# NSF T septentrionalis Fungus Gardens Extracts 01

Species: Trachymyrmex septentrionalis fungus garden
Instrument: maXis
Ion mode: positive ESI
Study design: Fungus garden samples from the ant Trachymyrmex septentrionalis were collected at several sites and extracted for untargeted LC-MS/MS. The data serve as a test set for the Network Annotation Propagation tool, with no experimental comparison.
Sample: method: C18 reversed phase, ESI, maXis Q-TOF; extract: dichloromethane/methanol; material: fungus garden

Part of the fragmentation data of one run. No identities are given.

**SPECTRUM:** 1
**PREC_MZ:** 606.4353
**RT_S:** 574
Ion m/z   Abundance
-------------------
192.065   5
217.125   4
235.132   3
245.115   2
258.146   8
262.146   4
263.127   2
276.159   46
277.164   11
280.153   2
304.156   32
305.159   3
322.165   100
323.167   27
388.281   6
416.281   3
434.289   29
435.296   9
494.308   4
546.417   8
547.419   3
606.433   10

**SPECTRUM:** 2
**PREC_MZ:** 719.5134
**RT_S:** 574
Ion m/z   Abundance
-------------------
194.999   43
247.098   19
275.130   14
282.027   14
327.098   21
345.086   15
374.261   20
379.221   14
394.201   15
407.882   15
433.246   19
453.213   77
454.205   24
456.246   17
467.241   34
468.240   19
485.259   14
515.383   14
523.475   23
552.369   21
575.498   43
576.524   15
577.026   18
577.533   17
579.359   88
579.404   19
580.355   48
581.387   15
593.375   100
594.376   32
595.389   14
607.340   29
615.313   15
659.459   32
660.461   21
716.479   16

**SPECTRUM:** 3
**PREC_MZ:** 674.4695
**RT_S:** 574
Ion m/z   Abundance
-------------------
175.114   12
176.114   14
193.121   14
207.074   12
219.063   12
221.080   11
223.060   13
237.076   36
239.092   82
247.129   12
254.160   12
255.085   14
256.090   13
265.143   19
276.141   12
278.169   11
281.294   14
299.043   15
323.201   12
327.270   12
331.110   12
337.111   11
337.166   12
355.178   11
361.186   11
365.101   11
393.149   15
409.202   11
463.960   13
504.202   56
505.205   100
505.278   19
506.192   34
617.418   11
618.409   13
672.446   18

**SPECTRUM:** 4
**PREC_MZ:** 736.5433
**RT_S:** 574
Ion m/z   Abundance
-------------------
207.099   5
231.161   5
239.060   5
257.221   5
276.159   4
336.202   6
339.122   5
353.257   6
366.172   7
377.173   4
378.186   4
386.193   5
421.318   5
453.218   23
478.175   5
521.316   5
579.349   16
580.358   14
580.505   5
587.549   4
593.382   37
594.385   25
594.507   5
617.548   4
625.521   5
663.503   9
679.443   6
680.441   4
719.514   100
719.606   5
720.520   53
721.521   8
733.481   7
733.603   5
733.713   5
734.530   7

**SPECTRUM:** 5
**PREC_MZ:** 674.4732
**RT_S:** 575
Ion m/z   Abundance
-------------------
187.149   7
191.148   7
193.085   13
205.087   9
211.094   11
221.085   15
237.073   21
239.092   100
239.146   11
240.089   8
242.160   8
246.081   9
257.100   35
263.172   8
265.143   10
282.189   7
309.220   7
315.107   7
315.311   7
317.742   8
357.116   7
363.185   7
382.218   8
424.273   9
504.201   30
505.205   19
505.271   11
519.318   7
561.307   7
562.324   8
563.336   7
576.494   12
596.459   7
611.474   7
617.417   11
672.462   14

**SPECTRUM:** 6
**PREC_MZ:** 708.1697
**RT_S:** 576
Ion m/z   Abundance
-------------------
218.986   4
219.176   5
269.992   6
270.986   7
275.201   4
283.041   5
285.010   12
286.010   6
288.002   7
299.061   10
300.059   13
301.059   15
302.059   11
342.021   7
343.015   6
355.071   17
356.066   15
357.064   29
358.072   10
359.026   10
360.022   7
361.023   16
361.071   4
375.078   4
409.273   4
413.960   4
431.079   10
432.091   6
435.283   5
449.301   4
457.292   5
523.474   6
537.489   7
539.494   4
705.473   5
708.171   100

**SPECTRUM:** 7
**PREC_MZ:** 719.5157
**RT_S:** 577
Ion m/z   Abundance
-------------------
195.003   57
196.114   9
206.009   13
208.131   9
285.100   9
286.098   8
295.058   10
295.196   11
304.125   8
327.079   37
339.293   11
355.081   9
385.117   11
425.137   10
431.256   13
443.347   8
447.291   11
449.237   9
453.219   40
454.214   15
467.235   19
468.245   9
496.326   10
501.362   9
523.473   9
548.336   10
563.492   9
575.510   18
576.501   11
577.510   23
579.353   71
580.363   20
593.379   65
594.388   33
717.566   9
719.517   100

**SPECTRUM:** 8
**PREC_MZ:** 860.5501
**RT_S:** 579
Ion m/z   Abundance
-------------------
218.123   2
232.993   2
286.180   2
303.233   2
313.266   3
321.133   2
323.151   2
324.157   2
342.172   3
360.181   3
376.178   3
378.194   3
415.178   6
416.179   3
453.319   3
471.249   7
472.244   3
514.234   2
527.293   3
545.487   2
551.370   2
563.230   6
601.521   3
602.525   3
675.365   3
688.398   4
732.421   3
749.445   2
798.514   2
798.562   2
800.532   8
801.530   8
856.714   2
857.733   2
858.556   2
860.547   100

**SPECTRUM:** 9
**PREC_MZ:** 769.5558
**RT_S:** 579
Ion m/z   Abundance
-------------------
237.112   6
249.110   6
261.045   6
261.155   6
271.147   7
277.149   7
287.127   6
288.160   17
289.155   6
295.120   15
304.159   11
306.164   15
316.155   6
332.147   28
334.165   100
334.204   7
335.171   23
352.174   44
353.176   10
362.232   9
388.266   6
392.154   6
398.193   7
406.221   7
408.236   23
468.226   6
486.359   5
503.324   7
579.533   8
599.331   5
609.349   6
645.017   6
660.359   6
712.477   9
714.488   8
767.515   14

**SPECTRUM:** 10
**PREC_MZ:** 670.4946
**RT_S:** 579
Ion m/z   Abundance
-------------------
204.142   10
211.078   8
235.148   7
248.126   33
250.148   21
251.125   7
251.151   12
262.136   7
266.142   11
276.163   9
284.150   30
293.169   11
294.136   100
295.141   10
306.207   15
312.145   25
313.147   7
322.253   7
326.160   23
340.208   9
350.196   7
354.223   7
368.214   9
391.277   15
396.268   8
407.256   7
414.286   7
421.253   11
452.338   15
481.335   10
498.339   11
505.200   8
588.426   7
610.460   9
612.468   9
667.408   7

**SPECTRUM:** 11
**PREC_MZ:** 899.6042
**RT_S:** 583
Ion m/z   Abundance
-------------------
180.109   2
189.059   2
191.179   1
203.146   2
219.174   31
220.177   4
233.188   2
262.183   1
323.076   2
323.170   2
345.268   1
388.169   2
400.353   1
406.191   5
407.182   2
464.275   2
479.281   2
508.304   1
523.830   1
575.517   1
589.437   1
590.367   1
591.337   1
601.524   1
601.543   2
602.542   2
603.526   2
604.530   2
639.424   1
681.437   4
777.493   2
839.600   2
840.554   1
896.583   2
897.680   2
899.601   100

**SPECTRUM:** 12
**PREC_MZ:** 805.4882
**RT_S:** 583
Ion m/z   Abundance
-------------------
181.083   5
305.159   7
311.111   16
353.307   5
373.245   5
392.159   4
412.178   4
415.173   100
416.171   15
417.187   6
419.858   4
471.236   33
472.245   10
478.963   5
527.303   46
527.647   4
528.302   20
529.299   7
535.277   4
563.234   6
564.228   6
583.368   4
619.288   18
656.427   4
675.350   8
684.865   6
731.413   11
732.409   9
744.470   4
745.474   6
748.503   5
749.531   4
769.604   4
776.494   4
787.473   6
803.538   8

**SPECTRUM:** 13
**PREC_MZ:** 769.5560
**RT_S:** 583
Ion m/z   Abundance
-------------------
194.998   8
214.156   8
270.150   8
288.157   29
289.160   12
298.143   7
304.154   6
306.172   19
307.153   7
314.141   9
316.155   27
319.198   6
332.147   19
333.149   8
334.164   100
335.165   28
336.164   8
347.233   6
350.159   24
352.173   66
353.183   10
369.169   6
406.224   11
407.217   10
408.237   8
417.282   5
420.317   5
421.250   7
464.313   7
491.347   8
602.383   8
605.403   6
622.616   6
712.491   14
714.494   6
767.489   7

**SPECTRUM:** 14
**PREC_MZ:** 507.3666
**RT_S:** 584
Ion m/z   Abundance
-------------------
223.991   7
259.169   5
260.197   4
277.035   3
283.119   9
283.280   9
287.249   7
305.112   11
320.197   9
332.082   8
333.095   9
337.095   13
338.105   8
342.999   11
357.219   9
381.325   7
388.159   8
390.149   6
393.220   5
394.176   8
395.245   21
397.248   5
424.470   7
436.404   7
484.249   4
504.319   4
505.368   9
507.368   100

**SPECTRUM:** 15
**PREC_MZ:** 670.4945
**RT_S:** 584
Ion m/z   Abundance
-------------------
182.080   18
196.132   12
208.136   24
210.077   26
228.099   14
237.116   13
250.145   100
251.091   52
252.098   21
262.142   22
263.145   29
266.136   31
270.100   17
277.120   12
280.155   23
284.142   12
290.137   23
294.138   44
308.152   25
312.145   21
326.165   15
359.034   13
382.223   49
384.223   14
400.230   18
421.256   20
425.276   12
480.348   21
493.397   14
498.341   30
498.376   18
499.347   26
610.470   80
611.456   21
611.510   16
668.495   78

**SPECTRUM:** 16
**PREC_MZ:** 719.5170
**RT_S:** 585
Ion m/z   Abundance
-------------------
184.077   18
189.162   14
195.006   14
221.085   17
238.231   17
239.239   14
244.145   13
267.085   31
268.081   18
301.132   16
327.078   46
345.189   14
388.207   13
391.282   13
393.301   12
453.219   93
454.227   31
455.212   17
467.233   26
482.322   17
497.294   14
504.297   13
523.475   16
533.264   14
547.317   18
554.408   12
579.357   83
580.364   26
593.373   90
594.369   25
606.380   13
606.559   19
639.432   16
716.636   12
717.476   15
719.514   100

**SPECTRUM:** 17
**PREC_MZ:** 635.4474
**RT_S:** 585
Ion m/z   Abundance
-------------------
177.121   8
181.099   5
208.103   7
224.064   5
225.061   5
235.192   6
262.100   5
275.156   4
311.155   5
316.160   6
320.113   5
321.205   6
335.210   5
363.147   5
377.324   6
392.208   5
393.186   4
409.185   17
423.272   4
441.292   4
459.292   5
473.261   4
477.325   4
495.431   4
496.329   5
505.321   6
521.303   21
522.316   9
523.318   52
524.328   9
525.320   4
574.501   5
630.348   6
633.432   93
633.497   6
635.447   100

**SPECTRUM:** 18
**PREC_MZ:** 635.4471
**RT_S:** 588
Ion m/z   Abundance
-------------------
197.083   6
217.117   6
218.156   5
238.153   6
256.214   4
292.231   9
298.277   9
310.309   7
332.136   7
334.296   9
370.243   5
382.350   5
391.192   7
393.186   6
434.442   4
441.300   9
489.370   6
491.155   4
491.819   5
502.320   6
504.309   5
520.315   7
521.304   18
523.323   36
523.460   6
524.319   5
525.333   11
573.416   7
577.415   4
585.553   4
594.981   6
632.459   4
633.037   13
633.430   100
633.583   7
635.450   80

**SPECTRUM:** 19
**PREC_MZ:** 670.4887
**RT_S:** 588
Ion m/z   Abundance
-------------------
182.081   35
201.151   18
210.072   17
211.063   28
219.172   15
228.096   49
251.091   15
263.169   32
267.123   26
273.231   15
276.123   32
281.164   22
284.148   100
288.098   16
302.167   27
308.160   24
319.096   21
332.127   19
339.290   25
340.217   24
341.237   18
354.222   18
360.044   17
368.209   22
382.230   22
386.218   31
397.275   21
491.346   17
498.338   51
509.379   24
552.503   20
610.465   52
611.467   68
612.479   26
667.502   24
668.609   15

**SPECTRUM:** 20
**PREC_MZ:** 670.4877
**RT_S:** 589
Ion m/z   Abundance
-------------------
182.112   14
193.049   30
198.125   14
210.076   15
211.060   60
216.100   13
227.106   14
228.082   35
246.147   15
248.124   14
262.147   15
264.122   31
270.192   15
284.144   19
294.212   23
308.152   21
309.142   14
312.149   24
312.214   21
340.208   16
355.052   20
368.290   19
369.222   22
378.248   13
386.222   18
396.273   30
414.284   20
414.303   22
424.336   22
441.265   13
498.343   38
499.346   19
600.435   14
610.467   100
611.467   20
612.467   16

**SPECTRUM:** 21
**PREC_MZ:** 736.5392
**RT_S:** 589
Ion m/z   Abundance
-------------------
177.131   5
191.176   4
236.239   4
245.131   4
260.243   5
300.231   5
327.078   5
328.079   4
357.206   4
365.205   4
389.232   4
406.230   4
453.226   11
454.211   4
467.232   9
469.192   4
474.366   5
486.253   4
513.228   5
563.490   4
576.504   8
579.360   23
580.359   14
593.260   4
593.373   27
594.372   13
594.417   5
595.385   5
637.869   4
655.524   4
719.516   100
720.514   41
720.556   22
721.525   14
733.521   11
734.526   11

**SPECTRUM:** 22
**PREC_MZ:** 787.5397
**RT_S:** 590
Ion m/z   Abundance
-------------------
171.139   4
207.182   4
277.150   6
287.084   5
291.127   5
305.147   8
307.151   4
309.133   5
311.295   4
323.164   4
323.286   4
327.240   4
328.137   4
362.152   11
380.163   4
455.190   4
480.353   4
481.291   4
533.308   4
546.354   4
551.324   4
593.414   9
594.432   4
610.470   9
622.407   4
676.415   4
683.432   4
705.539   17
706.549   11
708.561   5
727.523   48
728.526   26
749.034   4
784.638   5
785.167   4
787.539   100

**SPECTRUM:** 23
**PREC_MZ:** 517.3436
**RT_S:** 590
Ion m/z   Abundance
-------------------
176.146   2
191.104   3
251.045   33
252.055   4
307.109   71
308.110   20
309.116   5
325.117   2
363.172   100
364.175   22
365.298   2
404.199   3
407.242   8
419.237   3
420.245   6
443.414   2
499.270   2
514.502   2
515.317   2
515.350   2

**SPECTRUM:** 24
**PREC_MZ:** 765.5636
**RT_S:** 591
Ion m/z   Abundance
-------------------
262.154   15
288.121   14
299.218   14
305.155   53
315.207   21
317.224   58
318.226   28
323.154   30
334.120   15
334.169   19
343.202   21
344.199   22
345.216   100
361.212   49
368.177   15
380.239   14
389.205   51
389.294   18
407.202   18
417.276   23
421.270   17
435.277   17
436.281   13
463.389   14
481.358   15
491.342   17
501.312   17
509.366   16
548.405   18
565.432   18
593.421   30
649.457   15
664.501   14
705.538   32
707.550   16
715.616   14

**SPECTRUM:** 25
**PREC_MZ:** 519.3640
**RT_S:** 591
Ion m/z   Abundance
-------------------
189.167   5
197.093   4
205.159   3
213.174   4
239.118   5
250.144   8
251.047   11
252.048   11
253.044   5
278.141   5
295.123   9
297.119   3
307.109   87
308.108   14
308.359   5
313.190   4
315.091   5
321.170   4
325.116   7
332.257   4
363.171   79
364.177   17
365.172   5
366.842   4
381.178   4
407.241   33
408.248   13
415.028   3
419.230   7
420.229   5
457.317   5
463.298   6
495.829   4
506.100   4
517.451   8
519.366   100

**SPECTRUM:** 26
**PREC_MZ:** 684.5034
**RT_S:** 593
Ion m/z   Abundance
-------------------
176.108   6
217.116   6
263.199   4
264.134   4
264.160   8
270.098   4
291.123   4
299.215   4
308.145   14
309.137   10
321.139   4
354.228   5
355.062   4
359.049   5
365.194   4
382.216   36
383.222   5
392.275   5
400.231   5
407.251   5
424.290   4
494.364   8
495.331   6
512.372   7
514.316   10
519.367   100
520.373   36
521.379   6
524.416   4
574.298   4
600.433   5
624.482   12
626.430   15
627.438   8
648.275   4
664.445   4

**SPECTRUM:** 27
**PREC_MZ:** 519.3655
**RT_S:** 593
Ion m/z   Abundance
-------------------
191.106   10
193.082   9
197.156   9
210.022   12
230.993   11
245.068   6
250.138   8
251.049   18
262.831   14
271.138   8
288.003   10
297.269   10
307.106   14
308.109   8
313.270   8
328.247   7
349.231   10
351.152   4
359.367   11
363.167   54
364.170   4
381.177   8
391.323   4
392.256   5
407.240   70
408.248   18
410.003   3
430.208   8
437.248   6
447.387   5
459.342   8
462.360   6
463.299   7
475.430   6
517.381   20
519.366   100

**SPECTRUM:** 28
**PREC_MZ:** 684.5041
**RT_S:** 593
Ion m/z   Abundance
-------------------
210.077   12
246.124   7
261.071   6
264.156   7
280.160   8
288.108   6
290.155   6
291.118   9
293.174   8
306.139   12
308.146   6
310.136   7
323.117   7
339.151   7
340.208   6
364.176   7
382.220   19
383.237   7
391.287   8
400.238   20
408.250   9
421.219   7
441.210   7
494.338   16
512.365   11
519.367   100
519.425   6
520.365   26
521.382   6
569.342   6
574.341   9
602.443   6
624.479   10
626.486   8
627.434   6
628.451   8

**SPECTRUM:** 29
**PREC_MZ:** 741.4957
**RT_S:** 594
Ion m/z   Abundance
-------------------
221.020   5
231.093   4
241.074   17
251.130   4
259.074   9
259.100   9
293.098   7
306.771   5
309.096   4
328.079   9
338.155   5
343.183   5
394.228   5
433.196   4
441.317   5
453.222   5
454.230   11
455.333   6
468.246   5
468.291   4
478.036   7
482.315   4
507.344   6
511.254   4
523.342   4
574.287   4
580.355   4
581.404   5
594.379   4
675.446   7
679.469   7
720.524   22
721.518   10
725.495   5
739.487   8
741.495   100

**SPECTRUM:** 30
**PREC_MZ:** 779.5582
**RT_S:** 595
Ion m/z   Abundance
-------------------
297.080   6
301.138   6
306.132   8
323.156   24
328.146   6
343.153   12
359.039   11
364.181   10
367.364   6
379.250   6
417.264   9
429.085   7
435.330   6
443.284   8
453.214   28
454.224   9
468.237   10
486.103   8
491.339   6
496.305   7
547.410   8
579.355   32
580.371   11
593.372   41
594.388   17
607.389   6
693.995   6
705.544   8
717.017   7
719.515   100
720.521   67
721.517   24
722.505   6
741.509   7
776.554   6
779.553   15

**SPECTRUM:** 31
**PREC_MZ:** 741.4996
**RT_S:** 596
Ion m/z   Abundance
-------------------
167.067   3
175.127   3
197.074   5
198.079   4
205.117   3
221.043   2
224.063   3
227.088   4
241.069   19
242.074   3
247.097   3
253.190   3
257.234   2
259.081   2
291.084   4
305.247   3
306.985   3
396.244   3
433.318   3
440.213   4
495.266   3
594.312   3
599.498   5
603.552   3
633.408   2
634.453   3
714.517   4
720.384   3
720.512   12
721.520   9
722.516   3
735.214   2
738.627   3
739.442   3
739.624   4
741.496   100

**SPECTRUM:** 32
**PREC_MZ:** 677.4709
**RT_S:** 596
Ion m/z   Abundance
-------------------
185.141   10
237.160   11
251.106   10
253.123   12
256.210   11
263.147   9
271.178   9
273.212   10
279.130   26
291.137   8
297.143   9
309.136   17
335.208   15
353.210   32
354.214   10
371.223   15
388.213   11
391.257   100
392.260   13
393.198   25
410.987   10
421.272   44
422.267   20
437.342   15
482.288   10
483.345   8
487.315   8
505.321   29
506.347   11
521.396   14
551.395   12
567.401   12
568.351   13
568.386   11
595.468   27
675.415   21

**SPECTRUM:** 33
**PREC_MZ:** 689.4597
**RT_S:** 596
Ion m/z   Abundance
-------------------
183.116   4
225.046   5
233.089   7
263.130   7
274.108   5
285.184   5
307.207   6
308.152   5
309.132   14
314.186   6
315.189   4
323.161   5
327.232   20
339.295   7
344.156   4
360.203   6
377.184   4
378.193   4
379.191   4
401.990   6
449.213   4
514.308   4
523.200   4
575.493   5
576.341   7
576.502   6
577.331   9
578.338   8
626.446   4
631.411   5
637.541   6
667.970   5
686.450   10
686.500   4
687.438   5
689.463   100

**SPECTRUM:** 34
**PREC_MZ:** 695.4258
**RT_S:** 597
Ion m/z   Abundance
-------------------
189.127   2
221.078   2
251.140   3
260.135   2
267.091   2
270.143   2
274.143   2
276.121   2
283.132   2
284.145   1
304.113   2
322.150   2
336.181   2
350.192   2
353.254   2
391.277   2
399.047   2
401.103   2
410.252   2
422.251   2
435.291   2
446.207   1
452.190   1
465.330   3
523.469   3
524.498   2
551.327   2
595.454   2
597.481   2
633.475   2
643.941   1
677.466   3
678.592   2
691.510   2
692.917   2
695.426   100

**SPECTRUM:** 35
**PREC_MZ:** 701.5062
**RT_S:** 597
Ion m/z   Abundance
-------------------
225.039   3
249.149   4
251.098   3
277.111   3
280.153   2
283.132   2
285.002   7
285.236   3
293.062   3
295.128   3
296.140   4
302.118   3
313.106   4
323.227   3
341.015   4
341.167   4
351.159   3
355.068   5
356.080   3
359.034   3
375.076   2
459.316   7
460.315   4
487.329   3
504.331   3
505.315   3
534.296   3
563.505   3
564.494   3
576.360   3
589.378   14
590.383   7
600.499   3
606.302   3
699.439   3
701.508   100

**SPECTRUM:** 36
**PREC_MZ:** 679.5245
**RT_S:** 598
Ion m/z   Abundance
-------------------
233.128   8
251.132   3
252.141   4
273.193   3
279.131   9
280.135   8
281.146   4
291.138   4
297.143   7
308.208   5
317.197   5
335.191   4
335.269   4
353.206   18
354.217   4
363.266   4
381.274   6
391.260   100
392.260   31
393.276   4
409.269   24
410.267   5
425.188   5
437.335   12
465.334   19
466.334   6
483.341   13
484.338   3
521.387   21
522.398   20
567.395   13
595.463   20
596.477   7
607.375   3
677.418   6
679.524   20

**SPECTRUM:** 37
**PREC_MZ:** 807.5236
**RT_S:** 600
Ion m/z   Abundance
-------------------
173.092   4
217.099   5
231.095   4
247.112   5
248.099   4
269.143   6
294.103   5
305.092   5
305.211   5
311.119   18
312.118   11
337.127   8
347.149   5
360.134   6
360.155   6
366.169   5
367.175   5
412.172   6
415.147   5
433.356   5
464.269   5
466.242   5
477.298   5
487.311   5
504.278   5
505.358   5
509.303   6
576.363   6
717.641   4
747.501   12
748.494   7
803.567   5
804.567   8
805.320   5
805.522   10
807.533   100

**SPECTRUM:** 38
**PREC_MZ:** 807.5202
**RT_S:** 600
Ion m/z   Abundance
-------------------
175.138   6
220.107   6
234.179   7
281.143   7
293.099   6
301.143   6
312.113   6
328.157   10
332.156   6
336.163   9
350.157   6
352.183   5
353.205   6
376.791   7
377.150   6
379.164   5
391.236   6
411.147   5
429.274   8
441.258   7
446.264   5
463.176   6
463.283   12
546.334   5
554.345   6
603.209   5
637.581   8
711.432   6
745.955   6
747.505   21
748.505   17
803.539   6
804.684   6
805.514   26
805.776   6
807.526   100

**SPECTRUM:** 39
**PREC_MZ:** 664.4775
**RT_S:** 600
Ion m/z   Abundance
-------------------
178.127   7
183.114   7
199.109   8
234.148   20
262.142   9
278.178   8
295.203   7
311.263   7
311.284   7
318.134   9
322.165   9
372.247   15
373.122   10
390.267   16
394.989   10
396.239   23
437.275   7
440.230   31
479.317   10
492.328   8
495.264   18
497.264   7
508.373   38
509.360   7
548.414   7
551.333   19
552.351   41
553.351   27
554.354   7
624.120   8
625.499   12
661.472   8
662.247   8
662.484   27
662.618   7
664.472   100

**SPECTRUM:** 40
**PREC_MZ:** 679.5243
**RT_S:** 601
Ion m/z   Abundance
-------------------
232.147   7
234.136   7
239.111   8
265.119   9
278.135   8
279.093   7
279.137   8
279.187   8
308.189   6
327.085   10
335.196   100
335.265   9
336.204   12
353.206   15
354.219   13
363.188   6
391.261   39
409.280   13
453.255   7
465.332   54
466.337   15
466.390   6
483.342   10
500.381   8
505.332   6
507.350   7
521.391   19
551.325   7
552.343   9
563.499   7
568.354   8
595.468   23
596.492   17
621.405   12
677.502   8
679.531   19
